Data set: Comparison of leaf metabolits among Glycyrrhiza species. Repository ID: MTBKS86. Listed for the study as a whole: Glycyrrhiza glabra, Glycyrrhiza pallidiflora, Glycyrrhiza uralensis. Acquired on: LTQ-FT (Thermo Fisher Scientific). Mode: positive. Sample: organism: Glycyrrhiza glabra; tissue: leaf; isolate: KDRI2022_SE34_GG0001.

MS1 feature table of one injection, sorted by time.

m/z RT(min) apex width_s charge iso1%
465.137 35.30 5.7e4 6 - -
460.182 35.30 5.4e4 6 - -
1091.565 35.30 4.1e4 12 - -
1323.622 35.32 9.6e4 7 1 54
676.218 35.32 9.3e4 14 1 59
1019.304 35.32 3.7e4 11 1 44
379.039 35.32 2.7e4 15 - -
707.204 35.35 9.0e4 9 1 29
973.503 35.35 5.8e4 7 1 40
309.998 35.35 5.3e4 20 - -
519.096 35.35 4.9e4 7 1 14
459.217 35.35 4.2e4 7 - -
481.205 35.37 1.2e5 9 1 23
556.260 35.37 1.0e5 9 1 34
440.249 35.37 8.4e4 6 1 22
561.216 35.37 8.1e4 9 - -
1060.476 35.37 7.2e4 10 1 52
439.231 35.37 5.5e4 9 1 34
459.209 35.37 5.3e4 9 - -
1004.362 35.37 4.9e4 9 - -
445.205 35.37 4.6e4 10 - -
476.249 35.37 4.5e4 9 - -
535.109 35.37 3.8e4 10 - -
1009.319 35.37 3.4e4 6 - -
725.266 35.37 3.3e4 9 - -
825.283 35.37 3.0e4 6 - -
311.995 35.37 2.9e4 20 - -
610.250 35.40 1.4e5 11 1 32
593.223 35.40 1.1e5 9 1 29
742.293 35.40 9.0e4 8 1 33
615.205 35.40 8.9e4 7 - -
563.213 35.40 8.0e4 8 - -
575.213 35.40 7.4e4 9 1 27
747.248 35.40 4.0e4 9 - -
904.346 35.40 4.0e4 12 1 50
275.052 35.40 3.7e4 9 - -
610.225 35.40 3.3e4 9 - -
537.124 35.40 2.9e4 7 - -
588.307 35.40 2.8e4 4 - -
756.308 35.40 2.7e4 7 - -
548.198 35.42 8.4e4 6 - -
553.153 35.42 6.2e4 6 - -
975.519 35.42 5.7e4 8 1 61
1177.565 35.42 3.0e4 11 - -
483.261 35.44 1.1e5 5 - -
580.240 35.44 1.0e5 8 1 44
795.146 35.44 8.4e4 14 1 33
1028.449 35.44 6.8e4 9 1 50
585.195 35.44 6.4e4 6 - -
837.246 35.44 6.2e4 6 1 36
665.245 35.44 5.3e4 6 - -
644.277 35.44 4.6e4 8 - -
773.230 35.44 4.5e4 8 - -
447.093 35.44 3.4e4 35 1 30
487.209 35.47 1.2e5 7 - -
545.202 35.47 1.1e5 10 - -
999.300 35.47 6.4e4 6 1 49
1016.326 35.47 5.5e4 8 - -
739.280 35.47 5.4e4 7 - -
755.245 35.47 5.1e4 7 - -
241.126 35.47 5.0e4 7 - -
243.608 35.47 5.0e4 7 - -
1047.210 35.47 4.5e4 14 - -
674.202 35.47 4.1e4 17 - -
487.206 35.47 3.8e4 8 - -
378.032 35.47 3.7e4 150 - -
447.217 35.47 3.4e4 9 - -
1021.282 35.47 3.4e4 6 - -
1119.560 35.47 2.9e4 7 - -
379.039 35.47 2.8e4 6 - -
1095.320 35.47 2.7e4 7 - -
465.218 35.50 1.2e5 7 1 24
951.443 35.50 1.1e5 7 - -
986.519 35.50 1.1e5 7 - -
465.241 35.50 8.5e4 7 - -
991.474 35.50 6.2e4 8 - -
241.130 35.50 5.6e4 7 - -
447.209 35.50 4.3e4 7 - -
630.190 35.50 4.2e4 8 - -
285.164 35.50 3.2e4 7 - -
243.610 35.50 3.1e4 7 - -
504.157 35.50 2.7e4 7 - -
241.132 35.50 2.6e4 7 - -
527.228 35.53 1.4e5 8 - -
505.265 35.53 1.4e5 8 - -
522.284 35.53 1.2e5 8 1 10
524.108 35.53 7.5e4 9 2 54
380.032 35.53 6.6e4 19 - -
779.180 35.53 6.2e4 10 - -
419.263 35.53 5.3e4 5 - -
543.082 35.53 4.5e4 19 - -
263.618 35.53 4.1e4 8 - -
524.173 35.53 4.1e4 5 - -
1047.341 35.53 3.9e4 8 - -
398.076 35.53 3.9e4 13 - -
270.097 35.53 3.5e4 9 - -
261.141 35.53 3.3e4 7 - -
1031.245 35.53 2.8e4 9 - -
419.192 35.56 1.2e5 8 - -
749.230 35.56 8.5e4 8 1 38
263.623 35.56 4.6e4 7 - -
487.254 35.56 4.1e4 7 - -
521.129 35.56 3.8e4 8 - -
441.173 35.59 1.3e5 23 - -
436.218 35.59 1.0e5 8 1 26
571.106 35.59 7.6e4 8 - -
634.243 35.59 6.0e4 6 1 51
1251.638 35.59 5.0e4 13 1 82
441.160 35.59 3.1e4 21 - -
441.168 35.59 3.1e4 6 - -
861.320 35.61 4.3e4 7 - -
519.186 35.61 3.4e4 14 - -
434.275 35.61 2.6e4 4 - -
235.181 35.64 1.2e5 9 - -
605.281 35.64 1.1e5 8 - -
481.205 35.64 8.1e4 8 - -
896.356 35.64 7.5e4 6 - -
632.228 35.64 7.2e4 7 1 41
439.231 35.64 6.8e4 7 - -
380.033 35.64 6.6e4 13 - -
664.254 35.64 6.3e4 6 - -
476.249 35.64 5.0e4 8 - -
645.246 35.64 4.3e4 6 - -
671.289 35.64 4.1e4 4 - -
640.291 35.64 3.1e4 4 - -
459.208 35.64 3.0e4 8 - -
556.260 35.64 2.6e4 6 - -
623.292 35.66 4.7e4 8 - -
379.039 35.66 3.2e4 12 - -
1112.544 35.66 3.2e4 6 - -
666.334 35.66 3.0e4 8 - -
517.171 35.68 5.5e4 8 - -
560.234 35.68 4.1e4 13 - -
517.265 35.68 3.7e4 6 - -
668.165 35.68 2.9e4 6 - -
308.001 35.72 5.2e4 10 - -
309.998 35.72 4.5e4 12 - -
1085.300 35.72 3.6e4 6 - -
1237.621 35.72 3.4e4 7 - -
836.256 35.74 6.4e4 9 - -
533.129 35.74 4.5e4 7 - -
847.266 35.74 3.7e4 10 - -
478.229 35.74 3.7e4 7 - -
901.299 35.74 3.3e4 10 - -
565.189 35.74 2.7e4 10 - -
742.293 35.77 1.2e5 7 1 36
833.249 35.77 1.0e5 8 1 41
563.213 35.77 9.2e4 8 - -
635.219 35.77 7.9e4 7 - -
725.266 35.77 6.6e4 8 - -
747.248 35.77 5.2e4 7 - -
828.248 35.77 5.1e4 8 1 36
811.223 35.77 5.1e4 8 1 49
828.276 35.77 4.9e4 8 - -
842.309 35.77 3.2e4 13 - -
742.279 35.77 2.6e4 7 - -
742.256 35.77 2.5e4 5 - -
811.251 35.80 5.8e4 8 - -
987.335 35.80 4.6e4 7 - -
840.367 35.80 3.9e4 13 - -
812.299 35.80 3.7e4 7 - -
823.340 35.80 2.6e4 16 - -
235.181 35.83 1.2e5 32 - -
487.215 35.83 1.1e5 10 - -
482.260 35.83 7.4e4 8 - -
431.134 35.83 5.9e4 8 - -
1004.363 35.83 2.6e4 8 - -
457.207 35.83 2.6e4 9 - -
334.594 35.85 9.6e4 6 - -
334.602 35.85 7.4e4 8 2 31
521.129 35.85 6.5e4 8 - -
691.173 35.85 5.0e4 8 - -
334.599 35.85 3.8e4 8 2 60
1042.414 35.85 3.4e4 6 1 53
334.605 35.85 3.1e4 8 - -
589.192 35.88 1.0e5 8 - -
380.032 35.88 7.6e4 24 1 23
691.154 35.88 7.4e4 8 1 27
603.299 35.88 6.6e4 16 1 39
598.344 35.88 6.6e4 22 1 29
308.001 35.88 6.5e4 24 - -
377.042 35.88 4.8e4 32 - -
581.317 35.88 4.2e4 16 - -
611.364 35.88 3.7e4 9 - -
751.208 35.88 3.3e4 8 - -
651.193 35.88 3.0e4 6 - -
235.181 35.90 1.4e5 35 - -
549.104 35.90 4.4e4 8 1 37
458.202 35.90 3.9e4 8 - -
1144.410 35.90 3.4e4 6 - -
379.039 35.90 3.0e4 26 - -
642.261 35.93 4.8e4 8 - -
647.216 35.93 4.4e4 8 - -
1303.443 35.93 2.8e4 8 - -
676.254 35.93 2.7e4 8 - -
635.237 35.96 7.3e4 7 - -
735.251 35.98 1.1e5 8 1 31
897.304 35.98 6.4e4 8 1 41
413.177 35.98 3.8e4 6 - -
648.222 35.98 3.4e4 10 - -
